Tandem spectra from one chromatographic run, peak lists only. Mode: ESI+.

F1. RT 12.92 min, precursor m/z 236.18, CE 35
{"peaks": {"86.27": 100, "87.29": 14}}

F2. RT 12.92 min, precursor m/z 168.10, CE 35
{"peaks": {"151.17": 100}}

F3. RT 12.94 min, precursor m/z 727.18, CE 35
{"peaks": {"389.15": 100, "551.19": 17}}

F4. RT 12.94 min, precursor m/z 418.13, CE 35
{"peaks": {"374.19": 100, "400.19": 56, "356.16": 45, "332.17": 30, "170.27": 25, "152.16": 15, "338.07": 10, "134.15": 6, "136.17": 3}}

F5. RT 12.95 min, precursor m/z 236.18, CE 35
{"peaks": {"86.28": 100, "87.31": 11}}

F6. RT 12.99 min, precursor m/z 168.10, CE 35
{"peaks": {"151.16": 100}}

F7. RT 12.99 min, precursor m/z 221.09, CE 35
{"peaks": {"203.09": 100, "175.24": 71, "204.19": 12}}

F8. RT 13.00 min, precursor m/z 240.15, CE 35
{"peaks": {"194.15": 100, "195.22": 25, "222.20": 23, "230.85": 14, "223.19": 9, "212.11": 9, "198.88": 7, "217.21": 7, "166.41": 6, "204.39": 5, "167.99": 4, "112.51": 4, "231.54": 3, "205.28": 3, "198.05": 3, "208.50": 3, "151.23": 3, "209.42": 2, "219.04": 2, "196.31": 2, "203.40": 2, "191.59": 2, "182.18": 2, "176.31": 2}}

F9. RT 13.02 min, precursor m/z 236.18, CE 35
{"peaks": {"86.28": 100, "87.30": 14}}

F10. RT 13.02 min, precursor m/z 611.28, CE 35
{"peaks": {"450.17": 100, "399.23": 94, "449.19": 78, "398.27": 77, "579.24": 52, "397.23": 36, "369.05": 20, "448.24": 19, "438.24": 15, "437.22": 15, "195.13": 12, "366.18": 11, "367.26": 10, "370.26": 9, "196.22": 9, "594.29": 9, "365.30": 7, "593.35": 6, "578.21": 5, "236.24": 5, "237.26": 4, "337.20": 4, "436.21": 4, "193.27": 3, "197.27": 3, "192.28": 3, "561.16": 3, "350.18": 3}}

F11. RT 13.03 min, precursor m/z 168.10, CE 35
{"peaks": {"151.16": 100}}

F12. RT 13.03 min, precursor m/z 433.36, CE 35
{"peaks": {"389.22": 100, "415.10": 40, "199.37": 26, "391.91": 9, "417.49": 7, "399.12": 7, "271.13": 7, "219.21": 7, "150.20": 6, "387.05": 6, "314.38": 6, "410.37": 5, "390.26": 5, "286.17": 5, "423.72": 5, "357.12": 4, "259.35": 4, "229.13": 4, "205.35": 4, "253.28": 3, "284.51": 3, "263.04": 3, "312.27": 3, "418.23": 3, "136.23": 3, "370.15": 3, "388.11": 3, "226.92": 3}}

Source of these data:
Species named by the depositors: Spinacia oleracea
Mass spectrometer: LTQ-FT (Thermo Fisher Scientific)
This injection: tissue: leaf; organism: Spinacia oleracea; cultivar: Wasesaradaakari
Title: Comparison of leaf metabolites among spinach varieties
